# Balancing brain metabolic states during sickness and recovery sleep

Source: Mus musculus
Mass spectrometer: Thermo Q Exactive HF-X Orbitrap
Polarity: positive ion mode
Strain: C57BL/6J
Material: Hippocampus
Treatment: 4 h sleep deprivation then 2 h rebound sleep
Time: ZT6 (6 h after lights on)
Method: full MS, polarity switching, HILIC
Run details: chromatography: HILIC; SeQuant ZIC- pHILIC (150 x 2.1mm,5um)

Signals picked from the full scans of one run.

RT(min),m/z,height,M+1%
8.43,161.092,8.3e5,-
8.43,129.066,7.8e5,-
8.43,175.108,5.3e5,-
8.43,314.146,5.0e5,-
8.43,162.076,4.8e5,-
8.43,88.112,4.8e5,-
8.43,144.065,4.6e5,-
8.43,173.092,4.4e5,-
8.43,149.117,3.7e5,-
8.43,204.087,3.7e5,-
8.45,241.129,3.3e6,15
8.45,276.191,8.8e5,-
8.45,124.999,6.2e5,-
8.45,205.118,4.0e5,-
8.45,810.131,3.7e5,-
8.47,751.094,2.4e6,-
8.47,146.081,3.3e5,-
8.48,442.127,1.9e6,-
8.48,282.099,1.0e6,-
8.48,814.600,7.2e5,-
8.48,86.096,6.2e5,-
8.48,753.090,6.0e5,-
8.50,876.109,2.5e6,42
8.50,634.593,9.0e5,-
8.52,126.032,3.4e6,-
8.52,98.984,2.0e6,-
8.52,174.087,1.8e6,-
8.52,688.586,1.7e6,49
8.52,698.098,8.9e5,-
8.52,769.119,7.8e5,-
8.54,258.093,2.6e6,-
8.54,145.044,1.9e6,-
8.54,252.036,1.8e6,-
8.54,752.093,1.2e6,-
8.54,171.138,8.5e5,-
8.54,144.048,4.3e5,-
8.54,429.088,3.9e5,-
8.56,108.011,4.4e6,-
8.56,393.077,2.3e6,-
8.56,259.079,1.9e6,-
8.56,86.096,1.8e6,-
8.56,697.100,9.1e5,-
8.58,361.087,4.4e6,-
8.58,336.087,3.4e6,-
8.58,261.604,3.2e6,-
8.58,283.109,2.9e6,-
8.58,259.320,2.6e6,-
8.58,256.908,2.4e6,-
8.58,233.113,2.0e6,-
8.58,518.092,1.8e6,-
8.58,378.047,1.3e6,-
8.58,240.099,1.3e6,-
8.58,125.611,7.9e5,-
8.58,71.072,4.3e5,-
8.60,515.212,3.4e6,-
8.60,127.019,2.7e6,-
8.60,446.159,2.4e6,-
8.60,126.026,1.6e6,-
8.60,126.014,1.5e6,-
8.60,813.601,1.2e6,-
8.60,126.029,1.2e6,-
8.60,126.048,1.0e6,-
8.60,469.197,7.9e5,-
8.61,126.034,5.7e6,-
8.61,126.024,5.3e6,-
8.61,258.122,4.7e6,-
8.61,768.120,9.4e5,-
8.63,130.159,1.4e6,-
8.63,150.027,7.2e5,-
8.67,230.096,4.6e6,-
8.67,215.069,3.7e6,-
8.69,132.519,5.8e6,-
8.69,131.636,5.1e6,-
8.69,115.075,9.9e5,-
8.73,94.062,1.2e6,-
8.74,264.143,3.4e6,-
8.74,87.079,3.0e6,-
8.74,65.786,1.3e6,-
8.76,72.055,2.4e6,-
8.76,115.050,2.3e6,-
8.76,325.153,1.4e6,-
8.78,131.637,5.2e6,-
8.78,65.785,1.9e6,-
8.78,238.938,1.1e6,-
8.80,349.067,3.5e6,-
8.80,131.635,2.6e6,-
8.80,87.016,2.3e6,-
8.80,132.520,2.0e6,-
8.82,87.017,1.6e6,-
8.84,695.132,5.4e6,-
8.84,343.164,4.1e6,-
8.84,370.052,1.2e6,-
8.86,261.144,3.7e6,-
8.86,426.047,1.9e6,-
8.87,255.145,2.6e6,-
8.87,655.154,1.5e6,-
8.87,519.178,1.0e6,-
8.89,83.060,5.1e6,-
8.89,110.027,3.7e6,-
8.91,147.071,4.5e6,-
